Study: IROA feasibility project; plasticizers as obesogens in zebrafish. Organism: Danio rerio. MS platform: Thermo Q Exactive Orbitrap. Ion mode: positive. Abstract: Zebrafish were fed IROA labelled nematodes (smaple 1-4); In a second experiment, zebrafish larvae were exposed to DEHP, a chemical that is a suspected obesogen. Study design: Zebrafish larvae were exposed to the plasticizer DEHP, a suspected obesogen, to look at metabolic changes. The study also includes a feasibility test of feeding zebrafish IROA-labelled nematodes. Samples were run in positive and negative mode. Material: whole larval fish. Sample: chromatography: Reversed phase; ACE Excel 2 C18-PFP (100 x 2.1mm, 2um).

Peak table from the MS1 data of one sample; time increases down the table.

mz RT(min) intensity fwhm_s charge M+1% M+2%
261.159 11.45 4.6e4 2 - - -
132.081 11.46 2.6e5 2 1 11 -
187.087 11.46 2.2e5 2 - - -
653.257 11.46 1.7e5 2 1 41 -
144.081 11.46 1.2e5 3 - - -
349.111 11.46 8.8e4 4 - - -
150.525 11.46 7.5e4 3 - - -
304.141 11.46 7.3e4 2 - - -
74.024 11.46 5.5e4 2 - - -
674.506 11.46 4.7e4 4 - - -
509.238 11.46 4.0e4 1 - - -
175.576 11.46 4.0e4 2 - - -
631.276 11.46 3.0e5 2 1 44 -
142.539 11.46 2.5e5 3 - - -
246.065 11.46 2.2e5 2 2 27 -
336.192 11.46 2.0e5 2 1 18 -
268.060 11.46 1.9e5 2 2 25 -
343.106 11.46 1.6e5 2 1 20 -
147.068 11.46 1.4e5 2 - - -
117.057 11.46 1.3e5 2 - - -
108.536 11.46 8.1e4 5 - - -
224.070 11.46 7.3e4 2 - - -
143.072 11.46 5.9e4 2 - - -
170.059 11.46 5.8e4 2 - - -
115.054 11.46 5.2e4 1 - - -
609.294 11.46 5.2e4 1 1 51 -
647.240 11.46 5.1e4 2 1 51 -
476.195 11.46 5.0e4 2 2 51 -
163.544 11.46 4.8e4 2 - - -
261.087 11.46 4.2e4 2 - - -
140.036 11.46 4.0e4 1 - - -
88.023 11.46 2.9e5 5 - - -
328.060 11.46 2.4e5 2 1 13 -
143.040 11.46 4.8e4 3 - - -
389.102 11.46 4.7e4 2 - - -
144.020 11.46 4.4e4 3 - - -
100.529 11.46 4.3e4 4 - - -
113.036 11.47 1.1e5 6 - - -
171.038 11.47 6.3e4 3 - - -
407.298 11.47 6.0e4 5 - - -
384.122 11.47 1.1e5 2 1 18 -
154.539 11.47 6.1e4 2 - - -
94.546 11.47 7.7e4 49 - - -
90.507 11.47 6.1e4 3 - - -
369.187 11.48 4.4e4 3 - - -
97.515 11.48 4.9e4 52 - - -
424.327 11.49 1.5e5 5 1 24 -
429.282 11.49 7.1e4 4 - - -
99.014 11.49 4.1e4 52 - - -
90.507 11.50 6.0e4 2 - - -
83.536 11.50 4.2e4 48 - - -
148.977 11.50 4.6e4 48 - - -
193.973 11.51 3.9e4 65 - - -
245.174 11.52 1.8e5 2 1 11 -
89.507 11.52 1.1e5 6 - - -
227.164 11.52 6.6e4 3 - - -
90.506 11.52 6.3e4 4 - - -
183.091 11.52 4.1e4 2 - - -
251.126 11.52 5.2e4 3 - - -
143.997 11.53 2.4e5 64 - - -
102.062 11.53 6.4e4 3 - - -
90.503 11.53 4.8e4 10 - - -
186.019 11.53 4.8e4 59 - - -
175.112 11.53 4.7e4 3 - - -
213.148 11.53 4.5e4 3 - - -
195.137 11.54 6.6e4 3 - - -
91.524 11.54 6.2e4 44 - - -
109.042 11.54 4.0e4 30 - - -
151.075 11.55 1.9e5 4 1 10 -
172.169 11.55 6.2e4 3 - - -
83.517 11.55 5.7e4 12 - - -
103.037 11.55 5.1e4 38 - - -
230.247 11.55 4.2e4 3 - - -
73.532 11.55 5.5e4 2 - - -
343.295 11.57 1.2e5 3 1 24 -
169.159 11.57 8.9e4 10 1 11 -
106.029 11.57 4.3e4 25 - - -
376.201 11.59 2.7e5 3 1 27 -
82.022 11.59 1.3e5 20 - - -
392.226 11.59 3.9e4 2 1 40 -
229.143 11.59 8.9e4 3 - - -
90.507 11.59 6.0e4 42 - - -
73.532 11.59 6.0e4 9 - - -
127.111 11.59 4.0e4 6 - - -
293.109 11.60 4.4e4 2 1 18 -
89.507 11.61 1.1e5 2 - - -
102.063 11.61 6.6e4 4 - - -
272.221 11.61 4.8e4 2 - - -
90.550 11.61 4.5e4 7 - - -
102.006 11.61 7.4e4 17 - - -
171.099 11.61 4.6e4 158 - - -
89.507 11.62 1.2e5 1 - - -
137.132 11.63 1.6e5 3 1 11 -
79.018 11.64 2.6e5 17 - - -
289.237 11.64 1.0e5 3 1 17 -
145.122 11.64 9.5e4 3 - - -
73.065 11.64 7.2e4 3 - - -
169.122 11.64 6.1e4 9 - - -
89.507 11.65 9.7e4 2 - - -
206.116 11.65 6.0e4 4 - - -
